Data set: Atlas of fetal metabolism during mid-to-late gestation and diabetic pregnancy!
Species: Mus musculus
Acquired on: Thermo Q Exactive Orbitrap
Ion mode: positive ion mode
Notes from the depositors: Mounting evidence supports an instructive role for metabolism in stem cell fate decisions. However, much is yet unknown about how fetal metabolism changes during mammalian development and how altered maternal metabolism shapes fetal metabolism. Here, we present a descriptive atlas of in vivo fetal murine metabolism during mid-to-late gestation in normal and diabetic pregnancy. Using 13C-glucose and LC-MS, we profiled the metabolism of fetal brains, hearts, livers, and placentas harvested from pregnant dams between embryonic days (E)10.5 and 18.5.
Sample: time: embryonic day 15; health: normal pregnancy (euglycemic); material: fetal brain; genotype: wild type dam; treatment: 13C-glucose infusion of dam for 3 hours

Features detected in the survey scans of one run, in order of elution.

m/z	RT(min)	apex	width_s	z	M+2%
188.1390	12.46	1.4e4	13	-	-
104.0730	12.46	1.1e4	44	-	-
118.0727	12.46	9.2e3	92	-	-
218.1384	12.46	8.7e3	68	-	-
171.0534	12.46	8.3e3	60	-	-
366.0399	12.52	1.3e5	33	1	-
175.1498	12.52	6.8e4	27	-	-
70.0649	12.52	4.1e4	13	-	-
407.0541	12.52	3.5e4	30	-	-
237.1957	12.52	2.4e4	613	-	-
464.0172	12.52	1.7e4	16	-	-
442.0219	12.52	1.7e4	23	-	-
459.0483	12.52	1.6e4	23	-	-
209.0746	12.52	1.6e4	16	-	-
212.0494	12.52	1.6e4	50	-	-
235.1171	12.52	9.7e3	106	-	-
175.1417	12.57	1.8e5	13	-	-
212.1055	12.57	7.4e4	76	-	-
212.1791	12.57	5.7e4	70	-	-
518.1708	12.57	4.1e4	16	-	-
423.0313	12.57	2.8e4	23	-	-
464.0034	12.57	1.9e4	26	-	-
382.0139	12.57	1.9e4	23	-	-
429.0360	12.57	1.3e4	16	-	-
87.0789	12.57	9.9e3	20	-	-
195.0648	12.57	9.0e3	147	-	-
386.2059	12.62	2.1e5	20	1	-
158.0923	12.62	1.6e5	30	1	-
219.1084	12.62	5.1e4	23	-	-
70.0652	12.62	4.9e4	20	-	-
178.1287	12.62	4.4e4	23	-	-
388.0217	12.62	3.3e4	20	-	-
349.2296	12.62	2.7e4	17	-	-
130.0975	12.62	2.6e4	27	-	-
253.0959	12.62	2.2e4	27	-	-
179.1318	12.62	1.0e4	23	-	-
74.0236	12.62	1.0e4	27	-	-
621.1921	12.62	9.3e3	34	-	-
502.0014	12.62	8.4e3	20	-	-
175.1457	12.68	2.1e5	24	1	-
175.1252	12.68	1.3e5	27	-	-
175.1292	12.68	5.9e4	27	-	-
238.1144	12.68	4.8e4	23	-	-
175.0852	12.68	4.1e4	34	-	-
254.0919	12.68	3.2e4	27	-	-
295.0771	12.68	2.4e4	23	-	-
141.1133	12.68	2.2e4	637	-	-
156.1018	12.68	1.4e4	415	-	-
391.0518	12.68	1.3e4	14	-	-
179.0903	12.68	1.2e4	20	-	-
157.1084	12.68	1.1e4	30	-	-
73.0644	12.68	1.1e4	64	-	-
189.1135	12.68	9.5e3	79	-	-
447.3458	12.68	9.3e3	157	-	-
139.1116	12.68	7.9e3	256	-	-
206.1023	12.68	7.3e3	179	-	-
246.2425	12.68	6.4e3	80	-	-
92.0710	12.68	6.2e3	207	-	-
146.1650	12.73	8.3e4	523	-	-
219.0825	12.73	7.4e4	27	-	-
180.0442	12.73	4.2e4	241	-	-
237.0807	12.73	2.1e4	24	-	-
213.0745	12.73	1.8e4	23	-	-
235.0561	12.73	1.2e4	20	-	-
317.0590	12.73	1.1e4	20	-	-
173.1284	12.73	1.1e4	445	-	-
212.0745	12.73	8.9e3	17	-	-
173.0808	12.73	8.7e3	262	-	-
370.2328	12.73	7.9e3	73	-	-
151.0865	12.73	7.2e3	232	-	-
570.9973	12.73	6.2e3	48	-	-
202.1437	12.73	5.9e3	232	-	-
175.1782	12.80	1.3e5	23	-	-
123.0404	12.80	8.9e4	405	-	-
165.0674	12.80	2.1e4	196	-	-
278.2109	12.80	8.0e3	196	-	-
242.1574	12.80	6.9e3	242	-	-
190.9572	12.80	6.3e3	194	-	-
354.2841	12.80	5.4e3	31	-	-
175.0979	12.85	1.5e4	30	-	-
157.0284	12.85	1.1e4	241	-	-
400.8865	12.85	1.0e4	73	-	-
73.0654	12.85	7.9e3	259	-	-
201.1122	12.85	7.0e3	228	-	-
117.0741	12.85	6.2e3	14	-	-
226.1796	12.85	6.0e3	24	-	-
186.9116	12.85	5.4e3	55	-	-
188.0918	12.85	5.3e3	91	-	-
275.0905	12.91	1.5e4	186	-	-
201.9726	12.91	1.3e4	144	-	-
215.1633	12.91	1.0e4	249	-	-
158.9218	12.91	1.0e4	106	-	-
164.0083	12.91	8.1e3	84	-	-
318.9379	12.91	8.1e3	77	-	-
354.0350	12.91	7.6e3	194	-	-
220.1326	12.91	7.2e3	73	-	-
140.0211	12.91	7.2e3	215	-	-
207.1242	12.91	6.9e3	228	-	-
179.0103	12.91	6.1e3	201	-	-
82.0143	12.91	6.0e3	158	-	-
